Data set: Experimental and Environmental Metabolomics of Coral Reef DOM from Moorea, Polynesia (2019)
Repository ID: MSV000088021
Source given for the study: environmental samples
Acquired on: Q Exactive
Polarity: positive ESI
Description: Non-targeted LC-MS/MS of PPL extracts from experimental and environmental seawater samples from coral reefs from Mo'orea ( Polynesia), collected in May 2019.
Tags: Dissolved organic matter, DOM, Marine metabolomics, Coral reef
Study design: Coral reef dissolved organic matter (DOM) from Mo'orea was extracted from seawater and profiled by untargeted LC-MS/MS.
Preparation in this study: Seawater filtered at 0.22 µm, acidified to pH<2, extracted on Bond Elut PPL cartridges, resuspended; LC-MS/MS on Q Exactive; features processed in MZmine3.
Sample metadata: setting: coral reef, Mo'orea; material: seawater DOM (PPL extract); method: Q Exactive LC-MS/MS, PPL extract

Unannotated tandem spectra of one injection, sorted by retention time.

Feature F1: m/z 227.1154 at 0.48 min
mz=227.1144, i=100.0;
mz=99.0554, i=35.8;
mz=182.0917, i=33.4;
mz=113.0710, i=30.4;
mz=83.0606, i=28.8;
mz=97.0762, i=26.7;
mz=126.0666, i=25.6;
mz=125.0713, i=25.6;
mz=111.0553, i=25.1;
mz=114.0663, i=25.0

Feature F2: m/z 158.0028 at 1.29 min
mz=125.0025, i=100.0;
mz=106.9920, i=94.8;
mz=97.0076, i=53.9;
mz=78.9972, i=21.6;
mz=98.0601, i=4.2

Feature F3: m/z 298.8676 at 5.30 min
mz=298.8676, i=100.0;
mz=219.9493, i=25.5;
mz=171.9631, i=17.0;
mz=93.0448, i=7.0;
mz=271.8565, i=1.6;
mz=144.9521, i=1.1

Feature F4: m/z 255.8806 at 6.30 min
mz=167.0855, i=100.0;
mz=255.8802, i=46.9;
mz=174.9646, i=13.2;
mz=239.1278, i=5.5

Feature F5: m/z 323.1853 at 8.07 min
mz=323.1815, i=100.0;
mz=305.1750, i=91.2;
mz=145.1013, i=83.8;
mz=185.1325, i=80.9;
mz=133.1013, i=75.0;
mz=287.1643, i=71.6;
mz=199.1483, i=69.9;
mz=245.1536, i=65.9;
mz=227.1432, i=65.7;
mz=159.1170, i=64.7

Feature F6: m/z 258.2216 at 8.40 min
mz=258.2217, i=100.0;
mz=213.1023, i=29.8;
mz=94.0652, i=13.4

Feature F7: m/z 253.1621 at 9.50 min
mz=253.1620, i=100.0;
mz=163.0753, i=74.3;
mz=105.0335, i=69.9;
mz=203.1794, i=8.0

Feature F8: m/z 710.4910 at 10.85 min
mz=647.4225, i=100.0;
mz=591.3605, i=66.7;
mz=535.2976, i=37.9;
mz=479.2349, i=34.6;
mz=497.2450, i=16.7;
mz=423.1720, i=16.1;
mz=553.3093, i=10.7;
mz=609.3696, i=8.6;
mz=367.1086, i=7.2;
mz=665.4339, i=6.2

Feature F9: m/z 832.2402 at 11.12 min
mz=355.0702, i=100.0;
mz=299.0618, i=95.8;
mz=91.0574, i=67.7;
mz=239.0950, i=54.4;
mz=285.0099, i=45.5;
mz=167.0555, i=36.2;
mz=149.0450, i=27.1;
mz=359.0289, i=26.6;
mz=225.0430, i=25.6;
mz=221.0847, i=25.2

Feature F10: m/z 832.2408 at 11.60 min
mz=355.0700, i=100.0;
mz=299.0618, i=88.2;
mz=91.0574, i=57.8;
mz=239.0951, i=49.0;
mz=285.0097, i=39.9;
mz=359.0286, i=32.1;
mz=167.0554, i=30.5;
mz=221.0845, i=25.7;
mz=225.0426, i=22.8;
mz=149.0452, i=18.3

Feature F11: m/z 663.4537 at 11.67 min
mz=495.2662, i=100.0;
mz=439.2032, i=62.1;
mz=551.3281, i=43.9;
mz=383.1402, i=42.0;
mz=327.0785, i=27.3;
mz=607.3891, i=20.4;
mz=663.4501, i=4.6

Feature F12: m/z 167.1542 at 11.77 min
mz=125.0823, i=100.0;
mz=167.1543, i=74.5

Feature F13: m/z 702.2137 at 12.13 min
mz=355.0701, i=100.0;
mz=91.0574, i=68.6;
mz=359.0287, i=63.0;
mz=299.0619, i=62.2;
mz=285.0098, i=55.1;
mz=223.0637, i=44.0;
mz=225.0430, i=30.2;
mz=429.0890, i=27.9;
mz=371.1014, i=26.4;
mz=167.0555, i=21.7

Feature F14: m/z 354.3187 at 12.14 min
mz=354.3169, i=100.0;
mz=95.0159, i=62.0;
mz=93.0368, i=40.6;
mz=131.0887, i=37.6;
mz=117.0729, i=36.4;
mz=331.3021, i=33.4;
mz=313.2921, i=25.2;
mz=79.0211, i=22.7;
mz=75.0264, i=21.8;
mz=77.0055, i=15.9

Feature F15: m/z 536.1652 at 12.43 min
mz=299.0617, i=100.0;
mz=167.0554, i=26.8;
mz=149.0448, i=23.4;
mz=281.0510, i=18.6;
mz=344.9764, i=15.2;
mz=91.0573, i=12.7;
mz=415.0366, i=11.7;
mz=359.0284, i=8.2;
mz=283.0303, i=8.0;
mz=239.0949, i=7.8

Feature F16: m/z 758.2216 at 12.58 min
mz=299.0618, i=100.0;
mz=359.0281, i=41.4;
mz=91.0574, i=37.9;
mz=167.0557, i=37.8;
mz=149.0450, i=25.8;
mz=239.0944, i=22.2;
mz=225.0430, i=19.4;
mz=281.0508, i=18.4;
mz=221.0845, i=17.2;
mz=344.9763, i=17.0

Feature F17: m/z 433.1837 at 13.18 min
mz=387.1515, i=100.0;
mz=405.1620, i=74.1;
mz=369.1402, i=12.4;
mz=232.9281, i=10.4;
mz=423.1731, i=7.2;
mz=250.9388, i=4.8;
mz=351.1314, i=4.8;
mz=214.9176, i=4.7
